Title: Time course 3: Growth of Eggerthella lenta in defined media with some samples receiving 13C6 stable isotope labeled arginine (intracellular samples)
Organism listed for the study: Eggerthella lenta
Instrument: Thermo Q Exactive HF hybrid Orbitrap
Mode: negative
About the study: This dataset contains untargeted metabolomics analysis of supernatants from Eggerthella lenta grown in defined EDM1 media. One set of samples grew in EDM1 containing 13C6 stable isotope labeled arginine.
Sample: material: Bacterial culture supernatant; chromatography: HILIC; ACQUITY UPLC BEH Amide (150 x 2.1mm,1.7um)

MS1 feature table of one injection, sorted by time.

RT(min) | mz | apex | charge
7.07 | 134.865 | 4.9e4 | -
7.07 | 442.813 | 3.4e4 | -
7.07 | 360.851 | 1.8e4 | -
7.08 | 98.939 | 1.5e5 | -
7.08 | 328.811 | 3.4e4 | -
7.08 | 91.007 | 1.5e4 | -
7.10 | 145.950 | 4.9e4 | -
7.10 | 97.931 | 1.9e4 | -
7.12 | 491.194 | 1.3e5 | 1
7.12 | 404.109 | 7.6e4 | -
7.12 | 165.023 | 6.9e4 | -
7.12 | 358.104 | 5.4e4 | -
7.12 | 358.852 | 4.5e4 | -
7.12 | 363.108 | 4.5e4 | -
7.12 | 313.974 | 3.2e4 | -
7.12 | 196.947 | 2.3e4 | -
7.12 | 235.073 | 2.3e4 | -
7.12 | 490.066 | 2.1e4 | -
7.12 | 365.103 | 1.7e4 | -
7.12 | 531.031 | 1.4e4 | -
7.13 | 321.016 | 2.2e5 | 1
7.13 | 89.025 | 2.0e5 | 1
7.13 | 317.021 | 1.6e5 | 1
7.13 | 231.013 | 1.4e5 | 1
7.13 | 276.018 | 1.3e5 | 1
7.13 | 94.981 | 8.7e4 | -
7.13 | 68.996 | 8.4e4 | -
7.13 | 241.005 | 7.9e4 | -
7.13 | 228.018 | 7.9e4 | -
7.13 | 214.010 | 7.5e4 | -
7.13 | 326.094 | 7.4e4 | -
7.13 | 187.023 | 7.1e4 | -
7.13 | 103.920 | 7.0e4 | -
7.13 | 168.012 | 6.7e4 | -
7.13 | 87.925 | 6.7e4 | -
7.13 | 172.958 | 6.4e4 | -
7.13 | 316.109 | 5.4e4 | -
7.13 | 122.976 | 5.1e4 | -
7.13 | 145.931 | 4.9e4 | -
7.13 | 303.973 | 4.8e4 | -
7.13 | 184.028 | 4.6e4 | -
7.13 | 128.072 | 4.3e4 | -
7.13 | 105.989 | 3.6e4 | -
7.13 | 168.981 | 3.5e4 | -
7.13 | 142.982 | 3.4e4 | -
7.13 | 211.016 | 3.1e4 | -
7.13 | 308.998 | 3.1e4 | -
7.13 | 280.909 | 3.0e4 | -
7.13 | 402.111 | 2.9e4 | -
7.13 | 273.015 | 2.9e4 | -
7.13 | 293.176 | 2.8e4 | -
7.13 | 300.973 | 2.7e4 | -
7.13 | 84.939 | 2.7e4 | -
7.13 | 281.950 | 2.4e4 | -
7.13 | 218.964 | 2.4e4 | -
7.13 | 142.999 | 2.3e4 | -
7.13 | 264.981 | 2.3e4 | -
7.13 | 447.069 | 2.2e4 | -
7.13 | 302.974 | 2.1e4 | -
7.13 | 117.043 | 2.0e4 | -
7.13 | 116.944 | 2.0e4 | -
7.13 | 84.009 | 2.0e4 | -
7.13 | 362.025 | 1.9e4 | -
7.13 | 108.902 | 1.9e4 | -
7.13 | 110.899 | 1.8e4 | -
7.13 | 119.017 | 1.8e4 | -
7.13 | 114.020 | 1.7e4 | -
7.13 | 161.009 | 1.7e4 | -
7.13 | 305.975 | 1.7e4 | -
7.13 | 215.009 | 1.7e4 | -
7.13 | 116.273 | 1.6e4 | -
7.13 | 186.888 | 1.6e4 | -
7.13 | 128.062 | 1.6e4 | -
7.13 | 133.924 | 1.6e4 | -
7.13 | 143.035 | 1.4e4 | -
7.13 | 101.941 | 1.3e4 | -
7.15 | 115.899 | 1.6e5 | -
7.15 | 100.916 | 1.3e5 | -
7.15 | 132.924 | 9.7e4 | -
7.15 | 214.935 | 4.4e4 | -
7.15 | 116.025 | 3.4e4 | -
7.15 | 297.974 | 2.6e4 | -
7.15 | 301.972 | 2.6e4 | -
7.15 | 285.031 | 2.2e4 | -
7.15 | 180.931 | 2.1e4 | -
7.15 | 219.950 | 2.1e4 | -
7.15 | 248.987 | 2.1e4 | -
7.15 | 265.989 | 2.0e4 | -
7.15 | 188.942 | 1.5e4 | -
7.15 | 265.956 | 1.4e4 | -
7.16 | 115.943 | 1.1e5 | -
7.16 | 100.952 | 9.7e4 | -
7.16 | 236.953 | 3.6e4 | -
7.16 | 364.870 | 2.2e4 | -
7.16 | 368.813 | 1.9e4 | -
7.17 | 100.915 | 1.1e5 | -
7.19 | 200.890 | 6.1e4 | -
7.19 | 91.000 | 1.7e4 | -
7.21 | 101.924 | 1.7e4 | -
7.21 | 162.940 | 1.5e4 | -
7.22 | 215.869 | 2.8e4 | -
7.22 | 190.861 | 2.8e4 | -
7.22 | 192.900 | 2.4e4 | -
7.22 | 147.927 | 1.8e4 | -
7.22 | 189.932 | 1.6e4 | -
7.22 | 360.852 | 1.4e4 | -
7.23 | 180.900 | 5.6e4 | -
7.23 | 225.898 | 2.7e4 | -
7.23 | 164.898 | 2.4e4 | -
7.24 | 194.924 | 3.3e4 | -
7.24 | 217.866 | 2.3e4 | -
7.24 | 116.897 | 2.1e4 | -
7.24 | 162.839 | 1.9e4 | -
7.24 | 126.031 | 1.6e4 | -
7.24 | 300.816 | 1.6e4 | -
7.24 | 276.890 | 1.5e4 | -
7.27 | 128.062 | 1.7e4 | -
7.27 | 419.853 | 1.5e4 | -
7.28 | 116.951 | 4.8e4 | -
7.28 | 219.846 | 2.6e4 | -
7.28 | 325.863 | 2.1e4 | -
7.28 | 207.931 | 2.0e4 | -
7.28 | 126.881 | 1.5e4 | -
7.29 | 192.929 | 7.2e4 | -
7.29 | 132.868 | 6.2e4 | -
7.29 | 121.905 | 2.7e4 | -
7.29 | 115.570 | 1.9e4 | -
7.29 | 167.837 | 1.7e4 | -
7.29 | 144.912 | 1.5e4 | -
7.29 | 426.839 | 1.3e4 | -
7.30 | 111.020 | 2.2e5 | -
7.30 | 163.897 | 2.1e5 | -
7.30 | 328.810 | 1.8e5 | 1
7.30 | 146.939 | 1.3e5 | -
7.30 | 132.900 | 9.5e4 | -
7.30 | 137.892 | 9.3e4 | -
7.30 | 200.859 | 9.0e4 | -
7.30 | 119.908 | 8.3e4 | -
7.30 | 285.909 | 8.3e4 | -
7.30 | 165.894 | 7.0e4 | -
7.30 | 153.869 | 6.3e4 | -
7.30 | 335.892 | 6.3e4 | -
7.30 | 239.903 | 5.4e4 | -
7.30 | 312.837 | 4.8e4 | 1
7.30 | 155.866 | 4.2e4 | -
7.30 | 267.848 | 4.1e4 | -
7.30 | 257.820 | 3.9e4 | -
7.30 | 138.890 | 3.3e4 | -
7.30 | 170.871 | 2.9e4 | -
7.30 | 221.843 | 2.9e4 | -
7.30 | 201.859 | 2.3e4 | -
7.30 | 326.816 | 2.2e4 | -
7.30 | 169.834 | 2.1e4 | -
7.30 | 342.878 | 2.0e4 | -
7.30 | 160.842 | 2.0e4 | -
7.30 | 161.046 | 1.7e4 | -
7.30 | 172.868 | 1.5e4 | -
7.31 | 102.932 | 2.4e5 | -
7.31 | 213.880 | 1.7e5 | -
7.31 | 215.877 | 6.5e4 | -
7.31 | 255.822 | 5.4e4 | -
7.31 | 265.851 | 4.2e4 | -
7.31 | 272.821 | 3.7e4 | -
7.31 | 97.931 | 3.3e4 | -
7.31 | 161.914 | 3.1e4 | -
7.31 | 116.944 | 2.2e4 | -
7.31 | 217.880 | 2.2e4 | -
7.31 | 294.831 | 1.9e4 | -
7.31 | 128.009 | 1.9e4 | -
7.31 | 101.953 | 1.6e4 | -
7.31 | 229.901 | 1.4e4 | -
7.32 | 157.931 | 1.5e5 | -
7.32 | 183.934 | 3.5e4 | -
7.32 | 83.931 | 2.8e4 | -
7.32 | 101.915 | 1.7e4 | -
7.33 | 75.009 | 9.4e4 | -
7.33 | 174.934 | 3.8e4 | -
7.33 | 158.932 | 2.5e4 | -
7.33 | 297.970 | 1.7e4 | -
7.33 | 145.891 | 1.4e4 | -
7.34 | 232.931 | 1.8e5 | 1
7.34 | 100.953 | 1.1e5 | -
7.34 | 362.007 | 5.3e4 | -
7.34 | 292.967 | 5.3e4 | -
7.34 | 283.946 | 4.3e4 | -
7.34 | 302.988 | 3.2e4 | -
7.34 | 188.888 | 2.9e4 | -
7.34 | 192.890 | 1.7e4 | -
7.34 | 377.936 | 1.7e4 | -
7.36 | 293.974 | 1.9e5 | -
7.36 | 114.934 | 1.9e5 | -
7.36 | 334.978 | 1.7e5 | 1
7.36 | 442.018 | 1.3e5 | -
7.36 | 118.927 | 1.1e5 | -
7.36 | 288.972 | 9.3e4 | -
7.36 | 229.937 | 9.3e4 | -
7.36 | 248.969 | 7.1e4 | -
7.36 | 266.943 | 6.9e4 | -
7.36 | 233.930 | 6.7e4 | -
7.36 | 396.012 | 6.3e4 | 1
7.36 | 172.958 | 5.8e4 | -
7.36 | 399.021 | 4.7e4 | -
7.36 | 190.889 | 4.2e4 | -
7.36 | 326.955 | 3.9e4 | -
7.36 | 258.961 | 3.4e4 | -
7.36 | 249.966 | 3.3e4 | -
7.36 | 245.975 | 3.2e4 | -
7.36 | 196.903 | 2.9e4 | -
7.36 | 204.979 | 2.8e4 | -
7.36 | 122.976 | 2.5e4 | -
7.36 | 268.940 | 2.5e4 | -
7.36 | 218.964 | 2.3e4 | -
7.36 | 216.031 | 2.1e4 | -
7.36 | 401.016 | 2.1e4 | -
7.36 | 186.934 | 1.8e4 | -
7.36 | 321.929 | 1.5e4 | -
7.36 | 189.889 | 1.5e4 | -
7.37 | 115.924 | 2.2e5 | -
7.37 | 115.944 | 1.8e5 | -
7.37 | 115.926 | 9.1e4 | -
7.37 | 115.926 | 8.3e4 | -
7.37 | 176.002 | 7.4e4 | -
7.37 | 299.089 | 5.0e4 | -
7.37 | 188.942 | 3.5e4 | -
7.37 | 192.911 | 3.4e4 | -
7.37 | 338.972 | 3.1e4 | -
7.37 | 128.929 | 2.7e4 | -
7.37 | 185.947 | 1.8e4 | -
7.37 | 482.982 | 1.4e4 | -
7.37 | 74.025 | 1.3e4 | -
7.38 | 96.970 | 8.7e4 | -
7.38 | 259.987 | 3.5e4 | -
7.38 | 97.931 | 2.5e4 | -
7.38 | 248.922 | 1.5e4 | -
7.39 | 171.947 | 5.6e4 | -
7.39 | 201.958 | 1.8e4 | -
7.39 | 361.962 | 1.6e4 | -
7.40 | 216.854 | 6.2e4 | -
7.40 | 100.926 | 5.7e4 | -
7.40 | 90.988 | 3.3e4 | -
7.40 | 295.975 | 2.9e4 | -
7.40 | 242.873 | 1.4e4 | -
7.42 | 223.909 | 1.2e5 | -
7.42 | 274.891 | 3.6e4 | -
7.42 | 171.911 | 2.6e4 | -
7.42 | 211.886 | 1.8e4 | -
7.42 | 256.847 | 1.6e4 | -
7.42 | 82.972 | 1.3e4 | -
7.42 | 146.922 | 2.2e5 | -
7.42 | 163.897 | 1.6e5 | -
7.42 | 100.952 | 1.5e5 | -
7.42 | 144.890 | 9.6e4 | -
7.42 | 100.930 | 7.1e4 | -
7.42 | 160.936 | 4.7e4 | -
7.42 | 267.848 | 3.6e4 | -
7.42 | 277.877 | 2.5e4 | -
7.42 | 84.939 | 2.4e4 | -
7.42 | 224.909 | 2.2e4 | -
7.42 | 128.062 | 1.9e4 | -
7.42 | 61.997 | 1.7e4 | -
7.42 | 216.877 | 1.6e4 | -
7.44 | 200.859 | 1.2e5 | -
7.44 | 144.954 | 1.1e5 | 1
7.44 | 215.877 | 1.0e5 | -
7.44 | 328.810 | 7.8e4 | 1
7.44 | 239.903 | 7.6e4 | -
7.44 | 192.929 | 7.3e4 | -
7.44 | 144.918 | 6.8e4 | -
7.44 | 165.894 | 5.8e4 | -
7.44 | 144.917 | 5.8e4 | -
7.44 | 180.067 | 4.4e4 | -
7.44 | 229.874 | 4.0e4 | -
7.44 | 91.019 | 3.7e4 | -
7.44 | 212.911 | 3.6e4 | -
7.44 | 134.922 | 2.8e4 | -
7.44 | 201.859 | 2.7e4 | -
7.44 | 162.839 | 2.5e4 | -
7.44 | 174.956 | 2.4e4 | -
7.44 | 119.924 | 2.3e4 | -
7.44 | 240.871 | 2.3e4 | -
7.44 | 225.898 | 2.2e4 | -
7.44 | 170.833 | 1.9e4 | -
7.44 | 172.868 | 1.7e4 | -
7.44 | 198.865 | 1.6e4 | -
7.44 | 215.869 | 1.5e4 | -
7.44 | 135.903 | 1.4e4 | -
7.45 | 118.924 | 1.6e5 | -
7.45 | 335.891 | 8.4e4 | 1
7.45 | 137.892 | 6.2e4 | -
7.45 | 265.851 | 6.1e4 | -
7.45 | 116.904 | 5.6e4 | -
7.45 | 134.866 | 5.2e4 | -
7.45 | 257.819 | 5.0e4 | -
7.45 | 255.822 | 4.9e4 | -
7.45 | 161.914 | 4.8e4 | -
7.45 | 155.866 | 4.7e4 | -
7.45 | 214.880 | 4.3e4 | -
7.45 | 275.880 | 4.1e4 | -
7.45 | 219.846 | 3.3e4 | -
7.45 | 294.831 | 3.2e4 | -
7.45 | 118.933 | 3.0e4 | -
7.45 | 104.954 | 2.9e4 | -
7.45 | 325.863 | 2.3e4 | -
7.45 | 237.871 | 2.1e4 | -
7.45 | 116.995 | 2.0e4 | -
7.45 | 116.898 | 2.0e4 | -
7.45 | 192.900 | 1.9e4 | -
7.45 | 315.834 | 1.7e4 | -
7.45 | 101.915 | 1.6e4 | -
7.45 | 105.019 | 1.4e4 | -
7.46 | 115.899 | 1.7e5 | -
7.46 | 177.903 | 1.4e5 | -
7.46 | 312.837 | 8.6e4 | -
7.46 | 153.869 | 8.1e4 | -
7.46 | 115.916 | 7.2e4 | -
7.46 | 100.938 | 6.4e4 | -
7.46 | 144.930 | 5.3e4 | -
7.46 | 184.916 | 5.1e4 | -
7.46 | 143.916 | 4.4e4 | -
7.46 | 244.849 | 4.1e4 | 1
7.46 | 90.988 | 3.9e4 | -
7.46 | 199.851 | 3.2e4 | -
7.46 | 115.929 | 3.0e4 | -
7.46 | 114.056 | 2.3e4 | -
7.46 | 148.919 | 2.3e4 | -
7.46 | 182.897 | 2.1e4 | -
7.46 | 144.935 | 2.1e4 | -
7.46 | 116.945 | 1.9e4 | -
7.46 | 174.887 | 1.8e4 | -
7.46 | 61.980 | 1.6e4 | -
7.46 | 259.817 | 1.6e4 | -
7.46 | 215.033 | 1.5e4 | -
7.46 | 159.939 | 1.5e4 | -
7.46 | 136.899 | 1.5e4 | -
7.46 | 92.928 | 1.5e4 | -
7.47 | 100.940 | 2.8e4 | -
7.47 | 164.898 | 2.0e4 | -
7.47 | 217.854 | 1.7e4 | -
7.47 | 144.913 | 1.5e4 | -
7.49 | 115.897 | 1.8e5 | -
7.49 | 100.914 | 1.3e5 | -
7.49 | 116.906 | 5.0e4 | -
7.49 | 196.895 | 1.8e4 | -
7.49 | 311.834 | 1.4e4 | -
7.50 | 238.870 | 2.3e4 | -
7.50 | 178.903 | 2.3e4 | -
7.50 | 221.843 | 2.1e4 | -
7.50 | 100.941 | 1.9e4 | -
7.52 | 100.935 | 1.1e5 | -
7.52 | 260.917 | 2.2e4 | -
7.52 | 342.877 | 2.2e4 | -
7.52 | 403.879 | 1.8e4 | -
7.53 | 285.909 | 1.1e5 | -
7.53 | 132.868 | 6.0e4 | -
7.53 | 100.930 | 4.6e4 | -
7.53 | 201.906 | 3.1e4 | -
7.53 | 98.972 | 1.8e4 | -
7.53 | 128.063 | 1.8e4 | -
7.53 | 236.930 | 1.7e4 | -
7.53 | 101.953 | 1.3e4 | -
7.54 | 258.916 | 4.9e4 | -
7.54 | 229.901 | 3.4e4 | -
7.54 | 119.947 | 3.0e4 | -
7.54 | 313.837 | 2.4e4 | -
7.54 | 289.886 | 1.6e4 | -
7.56 | 195.906 | 9.7e4 | -
7.56 | 133.051 | 4.6e4 | -
7.56 | 100.930 | 4.0e4 | -
7.56 | 164.957 | 2.7e4 | -
7.56 | 170.871 | 2.6e4 | -
7.56 | 136.910 | 2.1e4 | -
7.56 | 160.842 | 1.9e4 | -
7.56 | 207.919 | 1.7e4 | -
7.56 | 167.837 | 1.5e4 | -
7.56 | 164.035 | 1.4e4 | -
7.57 | 146.966 | 2.0e5 | -
7.57 | 273.891 | 1.1e5 | -
7.57 | 188.933 | 2.1e4 | -
7.57 | 353.896 | 1.9e4 | -
7.58 | 172.958 | 8.1e4 | -
7.58 | 326.904 | 4.0e4 | -
7.58 | 264.935 | 3.9e4 | -
7.58 | 218.964 | 3.5e4 | -
7.58 | 272.884 | 2.1e4 | -
7.58 | 252.904 | 1.5e4 | -
7.59 | 129.976 | 1.3e5 | -
7.59 | 332.922 | 3.5e4 | -
7.59 | 394.891 | 3.5e4 | -
7.59 | 400.910 | 3.3e4 | -
7.59 | 320.891 | 1.7e4 | -
7.61 | 468.897 | 2.8e4 | -
7.62 | 316.042 | 1.3e5 | -
7.62 | 587.992 | 2.8e4 | -
7.63 | 248.054 | 1.5e5 | 1
7.63 | 113.006 | 7.5e4 | -
7.63 | 384.029 | 5.1e4 | -
7.63 | 452.017 | 5.0e4 | -
7.63 | 520.004 | 4.9e4 | -
7.63 | 115.917 | 4.3e4 | -
7.63 | 655.980 | 2.7e4 | -
